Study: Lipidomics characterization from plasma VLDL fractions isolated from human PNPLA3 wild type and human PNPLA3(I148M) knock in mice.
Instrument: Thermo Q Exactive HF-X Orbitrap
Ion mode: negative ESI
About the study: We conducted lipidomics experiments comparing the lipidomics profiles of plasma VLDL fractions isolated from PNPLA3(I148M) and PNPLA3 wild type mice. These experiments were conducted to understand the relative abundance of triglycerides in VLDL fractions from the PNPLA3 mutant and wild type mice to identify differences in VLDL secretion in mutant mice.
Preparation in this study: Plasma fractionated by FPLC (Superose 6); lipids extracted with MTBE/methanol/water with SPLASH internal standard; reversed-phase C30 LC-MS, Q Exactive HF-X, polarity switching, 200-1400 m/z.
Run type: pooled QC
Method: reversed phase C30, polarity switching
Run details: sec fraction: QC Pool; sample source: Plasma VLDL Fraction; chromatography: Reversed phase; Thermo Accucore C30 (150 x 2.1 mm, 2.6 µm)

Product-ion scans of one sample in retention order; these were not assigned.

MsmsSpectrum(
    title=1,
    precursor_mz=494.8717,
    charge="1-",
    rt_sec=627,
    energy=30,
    ms2=[
    (59.0127,100),
    (91.0085,39),
    (105.0747,38),
    (188.0137,43),
    (421.2844,37)
]
)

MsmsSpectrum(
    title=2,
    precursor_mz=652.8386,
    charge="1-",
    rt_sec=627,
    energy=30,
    ms2=[
    (100.9327,89),
    (115.9198,100),
    (128.0401,26),
    (138.0574,24),
    (158.9750,80),
    (162.1391,31),
    (172.1996,26),
    (190.7852,25),
    (315.2577,26),
    (388.6586,26),
    (399.1968,25),
    (613.9035,25),
    (631.1196,29)
]
)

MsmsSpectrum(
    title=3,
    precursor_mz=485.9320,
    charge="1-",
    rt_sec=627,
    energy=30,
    ms2=[
    (56.9266,27),
    (61.9873,100),
    (162.1365,29),
    (336.2604,30)
]
)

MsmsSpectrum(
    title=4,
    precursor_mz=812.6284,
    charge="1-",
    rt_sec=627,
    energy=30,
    ms2=[
    (68.9418,9),
    (70.9009,8),
    (90.9895,10),
    (104.8516,9),
    (110.0228,8),
    (128.0092,100),
    (172.9202,9),
    (213.8052,8),
    (273.1890,9),
    (297.7844,9),
    (303.2334,12),
    (338.7648,10),
    (347.6552,10),
    (570.1882,9),
    (710.3796,9),
    (716.6628,10)
]
)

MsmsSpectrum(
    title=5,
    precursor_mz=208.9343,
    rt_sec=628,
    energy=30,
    ms2=[
    (121.0283,86),
    (123.8678,81),
    (127.8689,86),
    (154.8989,85),
    (167.0649,100)
]
)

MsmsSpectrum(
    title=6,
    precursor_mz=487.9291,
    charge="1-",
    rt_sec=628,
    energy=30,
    ms2=[
    (61.9872,23),
    (94.0861,11),
    (104.8547,11),
    (162.1472,14),
    (167.0479,12),
    (211.1638,100),
    (211.1765,28),
    (218.2227,12),
    (232.8443,14),
    (381.1904,12),
    (485.2932,12)
]
)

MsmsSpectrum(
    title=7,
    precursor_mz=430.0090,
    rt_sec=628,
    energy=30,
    ms2=[
    (72.8890,12),
    (84.8978,12),
    (122.1529,12),
    (128.0092,100),
    (279.0090,16),
    (301.3392,10),
    (352.3654,12)
]
)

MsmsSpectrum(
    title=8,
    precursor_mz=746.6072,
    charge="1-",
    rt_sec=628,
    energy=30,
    ms2=[
    (61.9872,100),
    (210.9472,15)
]
)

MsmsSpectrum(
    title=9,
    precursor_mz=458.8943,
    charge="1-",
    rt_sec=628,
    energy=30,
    ms2=[
    (50.9023,77),
    (76.9684,73),
    (128.1607,81),
    (162.1331,76),
    (180.0727,76),
    (247.1053,86),
    (248.7306,72),
    (262.1000,84),
    (271.9642,78),
    (369.6544,82),
    (383.3573,100),
    (387.9440,80),
    (389.2187,77),
    (401.4951,83),
    (403.1151,83),
    (408.3455,80)
]
)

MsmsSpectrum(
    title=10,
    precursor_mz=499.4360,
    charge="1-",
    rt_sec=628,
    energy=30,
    ms2=[
    (61.9873,18),
    (87.1193,14),
    (93.0167,59),
    (115.1079,12),
    (121.0190,13),
    (145.9854,12),
    (149.9870,14),
    (209.1189,13),
    (221.2493,12),
    (350.2638,17),
    (452.7320,15),
    (485.2814,13),
    (499.4358,100)
]
)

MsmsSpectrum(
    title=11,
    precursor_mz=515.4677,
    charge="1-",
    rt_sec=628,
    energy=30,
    ms2=[
    (55.9402,82),
    (56.0394,93),
    (77.1005,80),
    (84.0001,100),
    (107.9875,98),
    (195.0366,84),
    (231.2269,97),
    (238.7882,90)
]
)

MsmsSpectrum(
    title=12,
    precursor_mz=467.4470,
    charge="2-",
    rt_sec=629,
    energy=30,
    ms2=[
    (74.5260,5),
    (80.7271,4),
    (81.3301,4),
    (84.5163,4),
    (87.0442,9),
    (108.2928,4),
    (108.3878,4),
    (117.0093,4),
    (163.7901,5),
    (167.8827,5),
    (184.0080,5),
    (188.6659,5),
    (212.1171,34),
    (243.0664,5),
    (274.2526,5),
    (281.4575,4),
    (302.5881,6),
    (302.6042,8),
    (423.4207,38),
    (437.4366,15),
    (463.7147,5),
    (467.4467,100),
    (631.3722,4),
    (640.5236,5),
    (688.4376,5),
    (901.5768,5)
]
)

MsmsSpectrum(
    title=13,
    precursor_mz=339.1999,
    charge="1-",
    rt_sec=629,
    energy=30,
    ms2=[
    (66.9791,3),
    (79.0829,4),
    (162.1164,4),
    (300.7897,3),
    (305.8623,4),
    (331.1976,4),
    (339.2000,100)
]
)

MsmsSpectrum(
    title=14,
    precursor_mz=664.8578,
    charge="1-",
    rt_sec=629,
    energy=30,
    ms2=[
    (100.9328,72),
    (115.9198,100),
    (143.9209,22),
    (158.9748,41),
    (386.4344,21),
    (464.0894,24)
]
)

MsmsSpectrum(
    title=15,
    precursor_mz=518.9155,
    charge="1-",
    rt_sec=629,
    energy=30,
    ms2=[
    (86.0612,79),
    (88.0694,82),
    (134.1488,87),
    (152.9771,90),
    (160.9945,100),
    (219.8511,83),
    (273.3196,90),
    (295.2983,92),
    (377.8255,95),
    (477.7603,95)
]
)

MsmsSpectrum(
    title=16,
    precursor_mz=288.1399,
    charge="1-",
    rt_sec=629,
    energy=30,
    ms2=[
    (59.9663,10),
    (99.9247,22),
    (100.9327,10),
    (116.9276,11),
    (159.9829,13),
    (202.0299,24),
    (245.0850,100),
    (288.1396,10)
]
)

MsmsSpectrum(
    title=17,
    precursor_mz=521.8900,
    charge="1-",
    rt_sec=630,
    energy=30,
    ms2=[
    (61.9874,100),
    (66.0047,25),
    (84.9243,30),
    (104.9963,26),
    (227.8452,30),
    (451.4671,31)
]
)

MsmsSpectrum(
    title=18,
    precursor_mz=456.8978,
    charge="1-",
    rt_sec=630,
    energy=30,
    ms2=[
    (93.9915,90),
    (428.1956,100),
    (439.8539,99)
]
)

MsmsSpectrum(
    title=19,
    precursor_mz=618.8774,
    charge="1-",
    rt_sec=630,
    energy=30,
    ms2=[
    (54.0626,8),
    (100.9325,28),
    (115.9199,37),
    (158.9748,20),
    (210.2303,100),
    (210.2433,23),
    (261.8852,7),
    (542.0304,7),
    (616.0071,9)
]
)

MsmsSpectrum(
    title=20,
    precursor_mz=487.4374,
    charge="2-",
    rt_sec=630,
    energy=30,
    ms2=[
    (78.2251,6),
    (91.7286,6),
    (96.9885,7),
    (119.1325,7),
    (124.2488,7),
    (162.1124,8),
    (182.4531,6),
    (210.3762,100),
    (263.9442,7),
    (302.6013,27),
    (306.0111,8),
    (353.8852,7),
    (423.7957,7),
    (438.9748,7),
    (708.7642,7),
    (711.3130,8)
]
)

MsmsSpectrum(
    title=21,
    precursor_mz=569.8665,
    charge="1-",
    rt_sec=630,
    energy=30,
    ms2=[
    (61.9873,14),
    (68.0606,10),
    (121.8699,9),
    (128.1598,8),
    (206.1068,10),
    (211.1751,20),
    (211.1870,100),
    (307.0299,10),
    (316.1213,8),
    (360.7416,9),
    (412.3089,9)
]
)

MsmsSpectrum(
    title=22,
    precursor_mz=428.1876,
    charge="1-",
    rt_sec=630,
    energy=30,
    ms2=[
    (64.0076,75),
    (95.0898,77),
    (273.2999,80),
    (383.1890,96),
    (412.3384,100),
    (426.1954,82)
]
)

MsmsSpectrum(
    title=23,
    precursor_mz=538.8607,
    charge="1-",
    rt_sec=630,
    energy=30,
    ms2=[
    (59.0127,100),
    (111.0491,58),
    (146.1407,66),
    (156.9619,66),
    (240.0649,59),
    (339.9750,72),
    (394.8040,71),
    (418.0697,76),
    (430.1916,66),
    (493.4822,73),
    (498.7588,72),
    (519.3307,65)
]
)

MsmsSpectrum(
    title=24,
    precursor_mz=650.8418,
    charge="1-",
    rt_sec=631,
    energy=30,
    ms2=[
    (100.9326,83),
    (111.0207,20),
    (115.9199,100),
    (140.8355,18),
    (158.9745,39),
    (163.1478,22),
    (206.7625,18),
    (397.9838,24)
]
)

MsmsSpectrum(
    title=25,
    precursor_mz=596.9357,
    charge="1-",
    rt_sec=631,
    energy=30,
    ms2=[
    (57.8904,84),
    (62.9672,86),
    (63.9697,79),
    (65.9451,89),
    (82.0099,92),
    (90.0815,100),
    (100.9327,96),
    (135.8369,79),
    (152.1035,81),
    (195.1544,99),
    (209.7572,80),
    (215.2641,88),
    (262.8385,93),
    (317.2983,96),
    (538.7133,93)
]
)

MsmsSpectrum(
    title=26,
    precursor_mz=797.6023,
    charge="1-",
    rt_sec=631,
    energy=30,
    ms2=[
    (56.9932,10),
    (68.9946,32),
    (83.0979,10),
    (112.9846,100),
    (182.1086,11),
    (226.2168,14),
    (319.3224,10),
    (374.8901,10),
    (541.5029,12),
    (643.0477,13),
    (710.2336,13)
]
)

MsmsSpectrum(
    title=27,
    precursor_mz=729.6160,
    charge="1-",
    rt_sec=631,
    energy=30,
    ms2=[
    (88.8795,54),
    (133.0284,49),
    (337.7016,55),
    (448.6794,58),
    (700.3293,100)
]
)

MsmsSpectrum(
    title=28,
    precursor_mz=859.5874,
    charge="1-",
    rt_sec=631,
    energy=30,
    ms2=[
    (83.9180,6),
    (100.9325,51),
    (115.9196,100),
    (150.9798,7),
    (158.9747,65),
    (285.0587,7),
    (291.6929,6),
    (297.1340,7),
    (414.4029,7)
]
)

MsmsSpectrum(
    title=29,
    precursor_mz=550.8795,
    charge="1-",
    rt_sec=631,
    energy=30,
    ms2=[
    (74.9309,6),
    (90.0798,6),
    (156.9798,7),
    (173.9378,7),
    (176.1446,6),
    (187.0113,6),
    (210.2041,100),
    (210.2164,13),
    (264.7084,7)
]
)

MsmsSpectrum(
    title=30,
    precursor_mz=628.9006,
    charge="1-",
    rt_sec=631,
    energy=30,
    ms2=[
    (95.0876,82),
    (100.9324,100),
    (109.0617,75),
    (138.8927,65),
    (162.9218,76),
    (368.7248,66),
    (379.4391,73),
    (429.9810,75),
    (468.0883,84)
]
)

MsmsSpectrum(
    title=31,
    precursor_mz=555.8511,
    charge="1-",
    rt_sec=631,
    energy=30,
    ms2=[
    (61.9873,100),
    (87.0616,34),
    (93.0167,74),
    (230.0612,40),
    (340.8882,48),
    (354.8318,39),
    (416.4423,40),
    (426.9750,38),
    (439.3440,41),
    (440.4939,51),
    (500.8795,40)
]
)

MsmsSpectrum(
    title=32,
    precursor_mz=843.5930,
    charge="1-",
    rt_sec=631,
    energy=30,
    ms2=[
    (100.9325,73),
    (115.9197,100),
    (158.9746,76),
    (700.6646,2)
]
)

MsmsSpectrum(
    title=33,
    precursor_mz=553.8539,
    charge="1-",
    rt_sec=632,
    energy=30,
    ms2=[
    (60.9808,37),
    (61.9873,100),
    (64.0572,40),
    (91.0211,45),
    (152.8616,47),
    (222.1514,43),
    (252.1351,39),
    (344.2046,42),
    (353.1540,43),
    (396.4560,39),
    (461.2537,45)
]
)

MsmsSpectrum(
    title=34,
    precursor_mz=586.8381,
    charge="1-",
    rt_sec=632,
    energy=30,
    ms2=[
    (56.0437,38),
    (77.9503,41),
    (79.0354,39),
    (115.9198,100),
    (158.9749,41),
    (503.0635,45),
    (516.8974,45),
    (555.3716,48)
]
)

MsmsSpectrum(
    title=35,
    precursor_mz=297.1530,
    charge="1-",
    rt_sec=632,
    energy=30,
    ms2=[
    (103.1182,1),
    (130.1318,1),
    (145.9442,2),
    (190.7768,1),
    (210.2364,23),
    (210.2489,4),
    (297.1529,100)
]
)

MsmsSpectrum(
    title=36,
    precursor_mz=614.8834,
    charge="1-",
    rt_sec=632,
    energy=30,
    ms2=[
    (98.1241,17),
    (115.9200,21),
    (174.8186,16),
    (213.0716,100),
    (220.0263,16),
    (272.1801,15),
    (485.9023,18),
    (553.1207,17)
]
)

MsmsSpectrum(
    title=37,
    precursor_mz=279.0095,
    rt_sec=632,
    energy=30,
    ms2=[
    (87.0285,6),
    (87.0661,5),
    (99.0192,6),
    (128.0091,100),
    (221.0212,6),
    (232.9247,13)
]
)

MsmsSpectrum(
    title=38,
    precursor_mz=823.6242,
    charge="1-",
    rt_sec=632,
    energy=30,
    ms2=[
    (65.8925,33),
    (66.9815,45),
    (100.9324,87),
    (115.9197,100),
    (139.0064,39),
    (158.9746,86),
    (183.0208,43),
    (205.1817,39),
    (252.7449,41),
    (273.2314,49),
    (286.2869,38),
    (321.3743,48),
    (640.4904,40),
    (662.6632,47)
]
)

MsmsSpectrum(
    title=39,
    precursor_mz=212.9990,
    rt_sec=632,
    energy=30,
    ms2=[
    (108.0007,4),
    (112.9844,17),
    (118.9232,55),
    (121.0671,4),
    (128.0091,100),
    (162.0731,5),
    (168.9886,49),
    (169.1218,4)
]
)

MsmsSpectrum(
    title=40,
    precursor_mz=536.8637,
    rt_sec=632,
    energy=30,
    ms2=[
    (61.9958,100),
    (69.0427,63),
    (102.0280,86),
    (138.8522,64),
    (189.2299,76),
    (200.1239,74),
    (219.0093,72),
    (240.2218,88),
    (315.9437,67),
    (415.8284,72),
    (430.0959,87)
]
)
